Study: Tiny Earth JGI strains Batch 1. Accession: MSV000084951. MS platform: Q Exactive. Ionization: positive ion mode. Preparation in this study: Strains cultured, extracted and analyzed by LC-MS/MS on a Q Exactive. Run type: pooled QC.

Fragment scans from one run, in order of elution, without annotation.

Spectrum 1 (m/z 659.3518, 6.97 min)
|mz|Rel. Int.|
|:-:|:-:|
|70.0669|100|
|110.0732|40|
|183.1520|28|
|211.1473|23|
|86.0982|20|
|223.1586|18|
|245.1168|16|
|251.1538|16|
|116.0726|13|
|136.0778|11|
|178.1366|10|
|72.0825|9|
|229.1580|7|
|84.0826|7|
|129.1043|6|
|120.0828|6|
|217.1216|5|
|326.2117|5|
|217.1368|5|
|312.1959|4|
|71.0702|4|
|244.1327|4|

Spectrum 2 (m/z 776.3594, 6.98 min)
|mz|Rel. Int.|
|:-:|:-:|
|70.0670|100|
|183.1523|22|
|245.1172|20|
|217.1219|18|
|136.0780|18|
|211.1476|17|
|312.1966|15|
|86.0984|13|
|72.0826|11|
|528.3116|10|
|244.1694|9|
|120.0830|9|
|129.1045|7|
|318.1708|7|
|84.0827|7|
|229.1584|6|
|217.1372|6|
|215.1426|6|
|597.3332|5|
|199.1111|5|
|294.1857|5|
|283.1485|4|

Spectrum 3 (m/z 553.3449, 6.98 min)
|mz|Rel. Int.|
|:-:|:-:|
|70.0669|100|
|110.0732|24|
|86.0982|21|
|183.1520|18|
|211.1472|16|
|229.1579|15|
|251.1537|13|
|116.0726|13|
|223.1585|12|
|72.0825|10|
|136.0778|9|
|245.1168|9|
|120.0828|8|
|84.0826|8|
|129.1043|6|
|326.2113|5|
|71.0702|4|

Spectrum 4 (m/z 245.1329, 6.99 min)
|mz|Rel. Int.|
|:-:|:-:|
|70.0671|100|
|116.0730|52|
|245.1326|45|
|120.0832|41|
|229.1587|36|
|110.0736|27|
|86.0985|22|
|136.0643|13|
|223.1593|12|
|72.0827|8|
|211.1479|7|
|217.1374|7|
|98.0622|6|
|154.0764|6|
|217.1221|4|
|183.1525|4|
|230.1623|4|

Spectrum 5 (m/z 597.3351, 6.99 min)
|mz|Rel. Int.|
|:-:|:-:|
|70.0668|100|
|110.0732|27|
|183.1520|27|
|211.1472|25|
|86.0982|21|
|251.1537|19|
|245.1167|18|
|223.1585|17|
|229.1579|15|
|116.0726|12|
|120.0828|11|
|72.0825|10|
|136.0777|10|
|84.0826|9|
|326.2117|8|
|129.1043|8|
|178.1366|6|
|312.1959|6|
|217.1215|6|
|217.1367|5|
|155.0838|5|
|244.1325|5|

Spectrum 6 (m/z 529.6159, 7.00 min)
|mz|Rel. Int.|
|:-:|:-:|
|70.0668|100|
|110.0731|47|
|251.1534|22|
|229.1577|22|
|86.0982|21|
|223.1584|20|
|183.1518|19|
|211.1471|16|
|245.1166|13|
|136.0777|11|
|116.0725|10|
|72.0824|10|
|120.0827|10|
|84.0825|8|
|178.1365|8|
|129.1042|7|
|326.2113|6|
|71.0701|5|
|217.1367|4|

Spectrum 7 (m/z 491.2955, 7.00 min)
|mz|Rel. Int.|
|:-:|:-:|
|70.0668|100|
|110.0732|40|
|86.0982|24|
|229.1579|22|
|251.1536|19|
|223.1585|17|
|183.1520|15|
|211.1472|13|
|72.0825|10|
|120.0828|9|
|116.0726|9|
|245.1166|9|
|84.0826|9|
|136.0778|8|
|129.1043|7|
|178.1366|6|
|326.2111|4|
|71.0702|4|

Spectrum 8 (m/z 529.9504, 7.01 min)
|mz|Rel. Int.|
|:-:|:-:|
|70.0668|100|
|110.0732|48|
|229.1578|22|
|86.0982|21|
|251.1536|21|
|223.1584|20|
|183.1519|18|
|211.1471|16|
|245.1167|15|
|120.0827|12|
|136.0777|11|
|116.0725|10|
|72.0824|9|
|84.0825|9|
|178.1365|9|
|129.1042|8|
|326.2114|6|
|217.1366|5|
|71.0701|5|
|155.0837|4|

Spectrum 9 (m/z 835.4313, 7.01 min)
|mz|Rel. Int.|
|:-:|:-:|
|70.0670|100|
|183.1524|25|
|217.1220|17|
|211.1477|17|
|86.0984|15|
|312.1967|13|
|72.0826|13|
|528.3118|8|
|136.0781|8|
|84.0828|8|
|129.1046|8|
|318.1710|6|
|244.1695|6|
|217.1372|6|
|199.1112|6|
|229.1584|6|
|215.1427|5|
|120.0831|5|
|226.1223|5|
|71.0703|5|
|294.1859|4|
|597.3330|4|

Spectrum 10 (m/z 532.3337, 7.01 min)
|mz|Rel. Int.|
|:-:|:-:|
|70.0668|100|
|110.0731|47|
|86.0981|21|
|229.1577|19|
|251.1534|18|
|223.1583|17|
|183.1518|15|
|120.0827|14|
|211.1470|14|
|245.1165|12|
|84.0825|10|
|136.0777|10|
|72.0824|9|
|116.0725|9|
|178.1364|8|
|129.1042|8|
|326.2112|5|
|71.0701|4|
|217.1366|4|

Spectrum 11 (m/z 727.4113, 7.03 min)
|mz|Rel. Int.|
|:-:|:-:|
|70.0669|100|
|245.1171|25|
|86.0983|13|
|136.0779|11|
|120.0829|9|
|217.1370|8|
|72.0825|8|
|183.1522|7|
|84.0827|7|
|129.1044|6|
|229.1582|6|
|211.1475|5|
|217.1217|5|
|110.0733|5|
|244.1692|4|
|71.0702|4|
|226.1221|4|

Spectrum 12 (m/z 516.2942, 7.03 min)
|mz|Rel. Int.|
|:-:|:-:|
|70.0668|100|
|110.0731|49|
|86.0981|22|
|251.1534|21|
|229.1577|20|
|120.0827|19|
|223.1583|19|
|183.1518|15|
|211.1470|13|
|84.0825|13|
|245.1165|11|
|116.0725|10|
|136.0777|9|
|72.0824|9|
|129.1042|8|
|178.1364|7|
|326.2110|5|
|71.0701|4|

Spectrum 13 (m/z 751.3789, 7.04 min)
|mz|Rel. Int.|
|:-:|:-:|
|70.0670|100|
|245.1172|32|
|136.0780|14|
|86.0984|12|
|120.0830|10|
|217.1371|10|
|72.0826|8|
|183.1523|7|
|229.1584|7|
|129.1045|6|
|84.0827|6|
|244.1694|6|
|226.1222|5|
|211.1476|5|
|71.0703|4|
|110.0734|4|

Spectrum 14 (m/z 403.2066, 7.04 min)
|mz|Rel. Int.|
|:-:|:-:|
|70.0668|100|
|110.0731|33|
|229.1576|30|
|251.1533|29|
|86.0981|27|
|120.0826|24|
|223.1583|18|
|211.1469|14|
|72.0824|14|
|116.0725|12|
|84.0825|12|
|245.1163|12|
|183.1518|12|
|129.1041|10|
|136.0775|8|
|136.0637|7|
|326.2111|6|
|71.0701|4|
|84.0461|4|
|217.1365|4|

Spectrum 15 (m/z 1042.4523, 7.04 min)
|mz|Rel. Int.|
|:-:|:-:|
|84.0829|100|
|136.0783|78|
|86.0985|65|
|1042.4502|60|
|229.1588|55|
|245.1178|54|
|183.1526|51|
|129.1048|47|
|120.0833|46|
|155.0844|38|
|197.1322|32|
|337.2292|32|
|576.3611|32|
|169.1367|31|
|226.1226|28|
|211.1480|28|
|598.3423|27|
|110.0736|26|
|244.1335|26|
|230.1177|26|
|72.0827|25|
|217.1378|25|

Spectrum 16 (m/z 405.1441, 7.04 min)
|mz|Rel. Int.|
|:-:|:-:|
|70.0667|100|
|110.0731|36|
|229.1576|31|
|251.1533|29|
|86.0981|27|
|120.0826|27|
|223.1582|19|
|72.0824|14|
|211.1469|14|
|116.0724|13|
|84.0825|13|
|245.1163|12|
|183.1517|12|
|129.1041|10|
|136.0775|8|
|326.2111|6|
|136.0637|6|
|84.0461|4|
|71.0701|4|
|217.1365|4|
|244.1322|4|
|230.1164|4|

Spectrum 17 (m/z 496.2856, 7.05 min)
|mz|Rel. Int.|
|:-:|:-:|
|70.0667|100|
|110.0731|49|
|86.0981|25|
|120.0826|22|
|229.1576|22|
|251.1533|21|
|223.1582|18|
|84.0825|14|
|183.1517|14|
|245.1163|13|
|211.1469|12|
|72.0824|10|
|116.0724|10|
|129.1041|9|
|136.0776|9|
|178.1364|7|
|217.1364|5|
|326.2111|5|
|71.0701|4|
|84.0461|4|

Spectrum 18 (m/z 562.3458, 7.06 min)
|mz|Rel. Int.|
|:-:|:-:|
|70.0668|100|
|120.0827|26|
|86.0982|20|
|229.1579|17|
|110.0732|17|
|84.0826|16|
|245.1167|15|
|183.1520|14|
|211.1472|12|
|136.0777|10|
|116.0726|10|
|251.1536|9|
|129.1043|9|
|72.0824|9|
|223.1584|9|
|217.1367|5|
|326.2115|5|
|71.0701|4|
|155.0838|4|

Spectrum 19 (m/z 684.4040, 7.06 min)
|mz|Rel. Int.|
|:-:|:-:|
|70.0670|100|
|245.1172|25|
|86.0984|14|
|136.0780|10|
|120.0830|9|
|217.1373|8|
|72.0826|8|
|84.0827|7|
|129.1046|7|
|110.0734|6|
|229.1584|5|
|183.1524|5|
|71.0703|4|

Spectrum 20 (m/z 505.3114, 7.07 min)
|mz|Rel. Int.|
|:-:|:-:|
|70.0669|100|
|110.0733|39|
|86.0983|25|
|120.0829|19|
|229.1581|17|
|251.1539|15|
|223.1587|13|
|84.0827|13|
|245.1169|12|
|183.1522|12|
|72.0826|11|
|211.1474|11|
|116.0727|9|
|129.1044|9|
|136.0779|8|
|178.1367|5|
|71.0702|4|
|217.1370|4|

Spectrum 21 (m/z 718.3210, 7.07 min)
|mz|Rel. Int.|
|:-:|:-:|
|70.0670|100|
|245.1172|26|
|86.0984|13|
|136.0780|12|
|120.0830|10|
|217.1371|8|
|72.0826|7|
|129.1045|7|
|84.0827|7|
|229.1583|6|
|110.0734|5|
|183.1523|5|
|71.0703|4|
|226.1222|4|
|244.1330|4|
|203.1060|4|

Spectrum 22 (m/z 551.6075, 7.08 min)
|mz|Rel. Int.|
|:-:|:-:|
|70.0668|100|
|86.0982|20|
|110.0732|17|
|120.0827|17|
|229.1578|16|
|245.1166|15|
|183.1519|15|
|211.1471|13|
|84.0825|12|
|251.1535|11|
|136.0777|10|
|72.0824|10|
|116.0725|10|
|223.1584|9|
|129.1042|9|
|326.2114|5|
|217.1366|5|
|71.0701|4|
|155.0837|4|

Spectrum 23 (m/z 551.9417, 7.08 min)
|mz|Rel. Int.|
|:-:|:-:|
|70.0668|100|
|86.0982|20|
|110.0732|17|
|120.0828|15|
|229.1579|14|
|183.1520|13|
|245.1168|13|
|211.1472|12|
|84.0826|12|
|72.0825|10|
|116.0726|10|
|251.1537|9|
|136.0778|9|
|129.1043|9|
|223.1585|8|
|326.2115|5|
|71.0702|4|
|217.1368|4|

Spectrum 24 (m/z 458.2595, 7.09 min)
|mz|Rel. Int.|
|:-:|:-:|
|70.0668|100|
|110.0732|41|
|86.0982|28|
|229.1579|24|
|251.1536|23|
|223.1585|18|
|72.0824|14|
|245.1167|13|
|120.0827|13|
|183.1520|13|
|211.1472|12|
|116.0726|11|
|84.0826|10|
|129.1042|9|
|136.0777|8|
|178.1366|5|
|326.2115|5|
|217.1367|5|
|71.0702|4|
|230.1168|4|
|155.0838|4|
|244.1325|4|

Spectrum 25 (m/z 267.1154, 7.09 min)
|mz|Rel. Int.|
|:-:|:-:|
|70.0668|100|
|120.0826|41|
|116.0725|26|
|245.1317|20|
|229.1577|19|
|86.0981|18|
|110.0731|15|
|251.1534|13|
|72.0824|11|
|98.0618|9|
|154.0759|6|
|223.1583|5|
|217.1365|5|
|71.0701|5|
|245.1171|4|
|130.0670|4|

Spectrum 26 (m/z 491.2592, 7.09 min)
|mz|Rel. Int.|
|:-:|:-:|
|70.0668|100|
|110.0732|33|
|86.0982|25|
|229.1578|22|
|251.1535|15|
|245.1165|14|
|223.1584|14|
|183.1519|13|
|120.0827|12|
|211.1471|11|
|72.0824|11|
|84.0825|10|
|116.0725|9|
|129.1042|9|
|136.0777|8|
|178.1365|5|
|217.1366|5|
|71.0701|4|
|155.0837|4|
|326.2115|4|

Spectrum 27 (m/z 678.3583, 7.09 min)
|mz|Rel. Int.|
|:-:|:-:|
|70.0669|100|
|245.1171|30|
|86.0983|15|
|136.0779|12|
|120.0829|12|
|217.1371|10|
|72.0826|8|
|129.1044|8|
|229.1582|7|
|84.0827|7|
|110.0733|7|
|183.1522|7|
|244.1328|5|
|203.1059|5|
|226.1221|5|
|71.0702|4|

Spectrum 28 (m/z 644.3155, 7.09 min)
|mz|Rel. Int.|
|:-:|:-:|
|70.0669|100|
|110.0732|31|
|245.1169|26|
|183.1521|21|
|211.1473|20|
|86.0982|17|
|251.1538|16|
|223.1586|15|
|116.0726|11|
|136.0778|10|
|120.0828|10|
|229.1580|9|
|72.0825|8|
|217.1368|8|
|129.1043|8|
|178.1366|7|
|84.0826|7|
|326.2118|6|
|203.1057|5|
|244.1326|5|
|71.0702|5|

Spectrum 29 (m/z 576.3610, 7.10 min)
|mz|Rel. Int.|
|:-:|:-:|
|70.0670|100|
|245.1175|27|
|229.1586|21|
|86.0985|20|
|110.0735|18|
|183.1525|16|
|211.1478|16|
|251.1544|13|
|120.0831|13|
|223.1591|12|
|136.0781|10|
|72.0827|9|
|116.0729|9|
|84.0828|9|
|129.1046|9|
|326.2127|8|
|217.1374|7|
|244.1332|5|
|230.1175|5|
|155.0842|5|
|203.1062|5|
|263.1434|4|

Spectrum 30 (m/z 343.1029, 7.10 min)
|mz|Rel. Int.|
|:-:|:-:|
|70.0668|100|
|229.1578|31|
|86.0982|27|
|251.1535|20|
|110.0732|18|
|72.0824|17|
|116.0725|16|
|120.0827|11|
|245.1165|11|
|211.1471|9|
|223.1584|9|
|129.1042|7|
|183.1519|7|
|84.0825|7|
|136.0777|6|
|230.1167|5|
|326.2113|5|
|244.1324|5|
|217.1367|4|
|84.0462|4|
|71.0701|4|
